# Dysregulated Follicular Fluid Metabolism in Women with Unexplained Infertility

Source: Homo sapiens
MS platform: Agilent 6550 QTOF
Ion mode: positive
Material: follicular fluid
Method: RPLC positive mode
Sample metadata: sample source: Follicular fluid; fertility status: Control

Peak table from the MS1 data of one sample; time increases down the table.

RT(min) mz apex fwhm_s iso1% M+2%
7.78 466.2888 2.2e3 22 - -
7.78 188.0343 2.1e3 49 - -
7.78 314.2638 1.8e3 21 - -
7.78 536.3287 1.7e3 21 - -
7.85 584.3524 9.8e3 15 - -
7.85 586.8294 9.1e3 19 - -
7.85 235.2040 7.3e3 58 - -
7.85 258.2772 6.4e3 55 - -
7.85 255.2286 6.2e3 23 - -
7.85 406.2762 4.0e3 32 - -
7.85 275.1985 3.4e3 65 - -
7.85 434.3305 3.2e3 58 - -
7.85 219.2096 3.1e3 54 - -
7.85 251.1753 2.7e3 114 - -
7.85 492.2599 2.4e3 18 - -
7.85 161.0947 2.2e3 44 - -
7.85 147.0789 2.2e3 44 - -
7.91 237.2198 6.6e3 61 - -
7.91 401.2857 5.9e3 23 - -
7.91 339.2647 5.5e3 61 - -
7.91 598.3628 5.2e3 15 - -
7.91 150.1117 4.6e3 65 - -
7.91 200.1997 4.4e3 30 - -
7.91 257.2236 4.0e3 45 - -
7.91 473.3182 3.0e3 30 - -
7.91 258.2391 2.8e3 15 - -
7.91 223.2040 2.6e3 35 - -
7.91 392.2770 2.5e3 34 - -
7.91 363.2477 2.3e3 37 - -
7.91 243.2085 2.0e3 15 - -
7.91 362.2353 1.9e3 25 - -
7.97 608.8423 9.8e3 15 - -
7.97 415.2798 9.3e3 15 40 -
7.97 435.2840 8.6e3 58 36 -
7.97 427.2823 7.9e3 75 - -
7.97 438.3534 7.2e3 38 - -
7.97 410.3229 6.5e3 38 37 -
7.97 473.2462 5.3e3 33 41 -
7.97 301.2140 4.9e3 37 - -
7.97 375.2838 4.1e3 23 - -
7.97 247.2038 3.9e3 44 - -
7.97 302.2206 2.8e3 30 - -
7.97 201.1003 2.7e3 68 - -
7.97 318.2961 2.6e3 37 - -
8.03 379.2979 8.7e3 88 - -
8.03 319.2230 7.1e3 51 - -
8.03 620.3776 6.3e3 15 - -
8.03 428.3270 4.0e3 30 - -
8.03 143.9970 4.0e3 267 - -
8.03 217.1934 3.8e3 55 - -
8.03 256.2981 3.2e3 34 - -
8.03 247.1061 2.8e3 81 - -
8.03 405.2582 2.4e3 27 - -
8.03 370.2397 2.3e3 19 - -
8.03 330.2089 2.3e3 23 - -
8.03 195.1345 2.1e3 26 - -
8.10 429.2611 1.0e4 48 38 -
8.10 243.1739 9.8e3 44 - -
8.10 286.2339 9.2e3 15 - -
8.10 185.0651 6.5e3 432 - -
8.10 148.9440 5.3e3 377 - -
8.10 520.4314 3.9e3 26 - -
8.10 444.3285 3.8e3 37 - -
8.10 402.3198 2.5e3 30 - -
8.10 159.9721 2.3e3 236 - -
8.16 340.2809 7.1e3 34 - -
8.16 330.2485 6.6e3 30 - -
8.16 457.3627 5.3e3 51 - -
8.16 352.2444 5.2e3 37 - -
8.16 335.2172 4.8e3 38 - -
8.16 243.1002 4.5e3 75 - -
8.16 472.3538 4.4e3 32 - -
8.16 259.2039 4.3e3 34 - -
8.16 428.3312 3.9e3 29 - -
8.16 371.0987 3.5e3 23 - -
8.16 307.1887 3.4e3 27 - -
8.16 251.1980 3.3e3 143 - -
8.16 434.1666 3.1e3 19 - -
8.16 390.3073 3.1e3 34 - -
8.16 343.2229 3.1e3 45 - -
8.16 223.0630 2.9e3 19 - -
8.22 650.3917 1.0e4 19 69 -
8.22 652.8687 9.8e3 15 65 -
8.22 440.3259 8.0e3 25 - -
8.22 423.3251 5.8e3 54 - -
8.22 384.3077 4.9e3 68 - -
8.22 450.2951 4.2e3 29 - -
8.22 409.2720 3.9e3 62 - -
8.22 293.2434 3.1e3 75 - -
8.22 261.2196 2.9e3 45 - -
8.22 448.3709 2.9e3 27 - -
8.22 358.2373 2.9e3 19 - -
8.22 354.2973 2.9e3 22 - -
8.22 434.2706 2.8e3 100 - -
8.22 329.1698 2.7e3 27 - -
8.22 307.2229 2.4e3 38 - -
8.28 342.2980 1.0e4 40 - -
8.28 557.1925 8.6e3 29 36 37
8.28 303.2301 7.9e3 48 - -
8.28 484.3794 6.5e3 35 - -
8.28 651.1276 5.9e3 26 - -
8.28 273.1829 5.8e3 78 - -
8.28 492.3047 5.5e3 35 - -
8.28 441.2598 5.4e3 47 - -
8.28 653.1246 5.4e3 26 - -
8.28 664.4027 5.2e3 15 - -
8.28 371.2555 4.8e3 47 - -
8.28 298.2718 4.7e3 30 - -
8.28 214.2153 4.3e3 18 - -
8.28 452.2762 3.8e3 19 - -
8.28 449.2879 3.8e3 30 - -
8.28 366.2993 3.7e3 40 - -
8.28 253.6300 3.3e3 15 - -
8.28 403.2307 3.3e3 18 - -
8.28 425.2144 3.0e3 15 - -
8.28 287.2342 2.9e3 40 - -
8.28 412.3377 2.7e3 25 - -
8.28 312.2496 2.4e3 51 - -
8.28 425.2669 2.3e3 15 - -
8.35 672.4044 1.0e4 15 70 -
8.35 272.2927 8.6e3 43 - -
8.35 674.8820 8.0e3 15 - -
8.35 448.2895 7.6e3 25 - -
8.35 305.2453 6.4e3 35 - -
8.35 163.1111 5.1e3 117 - -
8.35 511.3237 4.9e3 17 - -
8.35 372.2531 4.9e3 24 - -
8.35 363.2176 4.7e3 25 - -
8.35 493.3096 4.5e3 35 - -
8.35 309.2386 3.9e3 54 - -
8.35 365.3178 3.8e3 46 - -
8.35 249.2194 3.6e3 48 - -
8.35 285.2197 3.5e3 29 - -
8.35 295.2025 3.5e3 21 - -
8.35 267.2292 3.5e3 52 - -
8.35 389.2649 3.2e3 29 - -
8.35 327.1966 2.7e3 31 - -
8.41 321.2386 1.1e4 40 26 -
8.41 488.3412 9.3e3 32 - -
8.41 177.1263 7.7e3 35 - -
8.41 677.1428 7.4e3 21 - -
8.41 257.1884 6.9e3 78 - -
8.41 474.3550 6.9e3 43 - -
8.41 528.4073 6.7e3 21 - -
8.41 550.2753 5.9e3 32 39 -
8.41 522.4472 5.9e3 45 - -
8.41 674.2030 5.5e3 21 - -
8.41 676.2004 5.3e3 21 - -
8.41 344.2208 4.6e3 35 - -
8.41 299.2541 4.5e3 24 - -
8.41 386.2703 4.5e3 17 - -
8.41 516.3859 4.1e3 28 - -
8.41 285.2393 3.5e3 17 - -
8.41 453.3330 3.5e3 48 - -
8.41 574.2592 3.5e3 21 - -
8.41 319.2814 2.7e3 14 - -
8.47 281.2455 9.6e3 43 - -
8.47 694.4172 8.3e3 13 - -
8.47 679.1424 8.0e3 17 - -
8.47 423.3576 6.7e3 31 - -
8.47 329.2447 6.6e3 88 - -
8.47 364.3391 6.3e3 24 - -
8.47 400.2814 6.0e3 17 - -
8.47 540.3621 6.0e3 29 - -
8.47 696.8939 6.0e3 13 - -
8.47 283.2608 5.6e3 24 - -
8.47 443.3489 5.4e3 24 - -
8.47 452.3327 5.3e3 25 - -
8.47 584.2563 5.3e3 25 - -
8.47 266.6379 5.3e3 24 - -
8.47 708.4298 4.5e3 13 - -
8.47 571.2095 4.4e3 13 - -
8.47 391.2804 4.3e3 97 - -
8.47 311.2537 4.0e3 40 - -
8.47 332.3131 3.7e3 24 - -
8.47 254.2467 3.6e3 43 - -
8.47 330.2974 3.5e3 37 - -
8.47 388.3382 3.5e3 36 - -
8.47 357.2042 3.3e3 17 - -
8.47 477.3140 3.2e3 24 - -
8.47 490.4212 3.2e3 13 - -
8.47 401.2942 3.1e3 21 - -
8.47 307.2603 3.0e3 43 - -
8.47 501.3895 2.7e3 13 - -
8.47 463.2968 2.6e3 20 - -
8.47 380.3340 2.4e3 13 - -
8.47 295.2599 2.4e3 21 - -
8.51 442.3507 1.0e4 31 - -
8.51 506.4515 1.0e4 20 - -
8.51 532.3804 8.7e3 27 - -
8.51 585.2641 8.6e3 21 - -
8.51 443.3837 8.4e3 24 - -
8.51 386.3233 8.0e3 31 - -
8.51 583.2489 7.5e3 28 - -
8.51 524.4629 7.4e3 21 - -
8.51 323.2535 7.4e3 24 - -
8.51 363.3054 6.8e3 54 - -
8.51 667.1811 6.8e3 16 53 70
8.51 645.1972 6.5e3 16 - -
8.51 408.3652 6.3e3 24 - -
